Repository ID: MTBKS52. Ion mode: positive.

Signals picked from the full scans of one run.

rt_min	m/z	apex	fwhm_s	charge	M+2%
17.72	603.558	5.7e1	9	-	-
17.73	594.593	8.7e1	6	-	-
17.73	624.635	8.0e1	10	-	-
17.73	568.586	6.5e1	5	-	-
17.73	575.536	5.6e1	5	-	-
17.73	600.539	5.4e1	11	-	-
17.74	608.609	1.1e2	8	-	-
17.74	646.623	8.3e1	9	-	-
17.74	657.608	5.4e1	9	-	-
17.75	634.618	8.1e1	5	-	-
17.75	607.595	7.1e1	15	-	-
17.75	552.549	6.9e1	7	-	-
17.75	617.572	6.7e1	14	-	-
17.75	645.610	6.4e1	17	-	-
17.75	577.544	5.8e1	9	-	-
17.76	622.622	8.5e1	5	-	-
17.76	664.670	7.8e1	7	-	-
17.76	576.549	6.8e1	17	-	-
17.76	623.630	6.3e1	21	-	-
17.76	591.564	6.2e1	5	-	-
17.76	706.696	6.0e1	5	-	-
17.76	562.537	5.7e1	3	-	-
17.77	594.603	8.9e1	5	-	-
17.77	632.613	7.7e1	5	-	-
17.77	635.622	7.0e1	3	-	-
17.77	568.578	6.9e1	10	-	-
17.77	645.602	6.6e1	7	-	-
17.77	631.588	6.5e1	5	-	-
17.77	596.611	6.5e1	4	-	-
17.77	567.563	5.9e1	3	-	-
17.77	338.348	5.7e1	3	-	-
17.77	590.570	8.0e1	6	-	-
17.77	674.654	7.9e1	38	-	-
17.77	619.601	6.7e1	5	-	-
17.77	649.647	6.1e1	11	-	-
17.77	565.539	5.6e1	6	-	-
17.78	105.957	8.1e1	5	-	-
17.78	662.663	7.8e1	3	-	-
17.78	610.626	6.7e1	4	-	-
17.79	144.983	4.3e2	16	-	-
17.79	146.984	2.5e2	15	-	-
17.79	103.959	1.6e2	15	-	-
17.79	885.551	7.4e1	4	-	-
17.79	629.577	5.5e1	5	-	-
17.79	628.577	5.4e1	9	-	-
17.80	527.856	1.3e2	2	-	-
17.81	100.511	4.9e2	2	-	-
17.81	449.798	4.5e2	2	-	-
17.81	494.816	2.7e2	2	-	-
17.81	142.995	2.2e2	2	-	-
17.81	112.522	1.9e2	2	-	-
17.81	467.803	1.7e2	3	-	-
17.81	486.826	1.6e2	4	-	-
17.81	488.829	1.4e2	3	-	-
17.81	451.796	1.4e2	2	-	-
17.81	495.807	1.3e2	2	-	-
17.81	190.987	7.6e1	3	-	-
17.81	468.799	6.2e1	3	-	-
17.81	463.819	5.7e1	2	-	-
17.82	112.017	5.2e2	3	-	-
17.82	184.989	4.2e2	3	-	-
17.82	143.964	3.4e2	3	-	-
17.82	139.990	3.3e2	3	-	-
17.82	111.524	2.5e2	2	-	-
17.82	151.957	1.9e2	2	-	-
17.82	113.020	1.6e2	2	-	-
17.82	121.964	6.1e1	2	-	-
17.82	375.795	5.9e1	3	-	-
17.83	182.971	2.7e2	3	-	-
17.83	243.889	1.7e2	4	-	-
17.83	284.912	7.4e1	3	-	-
17.83	186.961	2.9e2	4	-	-
17.83	303.892	1.3e2	4	-	-
17.83	165.990	6.3e1	5	-	-
17.84	242.892	9.5e1	6	-	-
17.84	111.985	9.0e1	5	-	-
17.84	145.936	6.9e1	3	-	-
17.87	241.887	4.5e2	6	-	-
17.87	282.916	1.1e2	5	-	-
17.87	213.893	9.3e1	6	1	-
17.87	254.919	7.4e1	5	-	-
17.87	239.897	5.9e1	6	-	-
17.88	213.895	8.8e1	5	1	-
17.88	313.822	6.0e1	4	-	-
17.89	172.961	1.0e2	4	-	-
17.89	131.935	1.0e2	3	-	-
17.91	169.981	5.9e1	16	-	-
17.92	169.985	5.9e1	10	-	-
17.94	158.963	5.0e2	17	-	-
17.94	128.955	2.0e2	18	-	-
17.94	111.982	1.2e2	6	-	-
17.96	112.962	6.4e1	9	-	-
17.97	110.020	2.1e2	18	-	-
17.97	182.986	1.8e2	6	-	-
17.97	453.792	6.6e1	10	-	-
17.98	154.994	1.7e2	15	-	-
17.98	275.894	6.6e1	6	-	-
17.98	147.972	6.6e1	13	-	-
17.99	182.989	1.8e2	13	-	-
17.99	114.973	7.5e1	9	-	-
18.00	171.996	6.3e1	13	-	-
18.01	130.970	2.7e2	20	-	-
18.02	113.963	6.2e2	30	-	-
18.02	171.999	6.5e1	12	-	-
18.03	114.970	7.7e1	16	-	-
18.05	258.891	1.7e2	28	1	-
18.07	141.959	6.1e2	49	-	-
18.07	159.972	8.5e1	25	-	-
18.07	408.793	8.1e1	12	-	-
18.08	363.798	6.6e1	13	-	-
18.09	287.895	1.2e2	20	-	-
18.11	159.975	7.0e1	6	-	-
18.15	142.966	7.2e1	18	-	-
18.15	139.969	7.0e1	30	-	-
18.16	246.868	1.8e2	22	-	-
18.20	111.973	7.4e1	5	-	-
18.27	142.964	5.6e1	7	-	-
18.29	186.961	5.6e1	7	-	-
18.40	258.894	7.9e1	5	-	-
18.71	118.946	6.4e1	62	-	-
